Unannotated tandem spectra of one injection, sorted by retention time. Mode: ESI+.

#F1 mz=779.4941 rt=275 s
peak	peak_mz	Height %
1	91.011	1
2	109.073	2
3	175.129	1
4	184.055	1
5	217.172	2
6	259.070	1
7	291.181	2
8	309.187	1
9	309.233	5
10	363.219	3
11	366.231	1
12	509.267	12
13	510.276	3
14	511.283	14
15	512.291	3
16	777.480	36
17	779.493	100

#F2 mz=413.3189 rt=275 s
peak	peak_mz	Height %
1	95.055	4
2	105.042	4
3	121.073	4
4	135.093	4
5	311.284	32
6	312.287	7
7	413.319	100

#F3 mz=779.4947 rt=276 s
peak	peak_mz	Height %
1	109.072	1
2	121.075	1
3	165.069	1
4	218.183	1
5	235.187	1
6	263.187	1
7	285.232	1
8	291.177	1
9	309.232	3
10	363.220	3
11	365.226	1
12	509.271	11
13	510.273	4
14	511.284	12
15	512.288	3
16	513.295	2
17	617.442	1
18	777.479	41
19	779.495	100

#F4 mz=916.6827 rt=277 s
peak	peak_mz	Height %
1	104.078	42
2	184.054	36
3	492.378	6
4	493.384	8
5	510.389	60
6	511.401	6
7	552.269	8
8	565.240	6
9	572.349	18
10	579.263	14
11	580.261	12
12	607.251	16
13	608.267	8
14	639.282	31
15	640.287	7
16	777.477	6
17	799.559	8
18	885.542	6
19	886.556	13
20	898.670	10
21	914.673	7
22	916.680	100

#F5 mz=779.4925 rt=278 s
peak	peak_mz	Height %
1	133.078	2
2	145.079	2
3	184.054	2
4	217.177	3
5	235.190	4
6	259.067	2
7	291.180	2
8	309.234	3
9	310.233	2
10	325.228	2
11	327.234	2
12	347.222	2
13	363.223	4
14	509.269	27
15	510.276	7
16	511.283	9
17	512.286	3
18	777.478	97
19	779.493	100

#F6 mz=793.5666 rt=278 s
peak	peak_mz	Height %
1	311.248	2
2	363.222	2
3	525.266	2
4	793.567	100

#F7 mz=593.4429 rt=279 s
peak	peak_mz	Height %
1	124.095	25
2	141.102	39
3	205.177	46
4	215.162	30
5	223.189	82
6	224.193	33
7	251.185	37
8	325.225	100
9	445.348	63
10	590.404	47
11	591.388	29

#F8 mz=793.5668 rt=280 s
peak	peak_mz	Height %
1	325.228	2
2	363.220	1
3	364.224	1
4	791.457	2
5	793.567	100

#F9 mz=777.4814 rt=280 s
peak	peak_mz	Height %
1	81.039	1
2	95.055	2
3	135.092	2
4	205.177	2
5	217.180	4
6	235.188	2
7	309.231	6
8	310.235	2
9	314.265	1
10	325.233	2
11	363.218	6
12	365.218	2
13	509.271	21
14	510.269	4
15	511.282	8
16	512.302	2
17	597.419	2
18	615.416	2
19	774.468	2
20	775.469	2
21	777.480	100

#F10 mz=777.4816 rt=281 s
peak	peak_mz	Height %
1	69.035	1
2	81.036	1
3	123.089	1
4	141.102	2
5	205.171	1
6	217.177	2
7	223.189	2
8	235.188	2
9	236.192	1
10	255.102	1
11	285.231	1
12	291.184	4
13	309.232	7
14	345.210	1
15	363.223	6
16	364.229	1
17	365.223	1
18	389.133	1
19	509.269	28
20	510.277	5
21	511.280	5
22	777.479	100

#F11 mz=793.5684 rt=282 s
peak	peak_mz	Height %
1	285.222	1
2	313.262	1
3	325.228	3
4	613.425	1
5	791.455	2
6	791.542	1
7	793.567	100

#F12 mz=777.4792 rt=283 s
peak	peak_mz	Height %
1	123.090	1
2	141.102	1
3	215.162	1
4	223.193	1
5	285.235	1
6	291.179	1
7	309.229	6
8	313.258	1
9	325.231	3
10	327.242	2
11	363.219	3
12	364.235	1
13	365.220	1
14	509.268	17
15	510.277	3
16	511.286	3
17	512.283	2
18	535.431	2
19	597.434	1
20	599.419	1
21	615.415	1
22	777.479	100

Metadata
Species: Moorena bouillonii
Acquired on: impact HD
Setting: Palmyra Atoll
Shrimp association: shrimp
Latitude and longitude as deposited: 5.89 N, 162.06 W
Extract: dichloromethane-methanol (2:1)
Material: cyanobacterial biomass
Project: Moorena bouillonii extracts
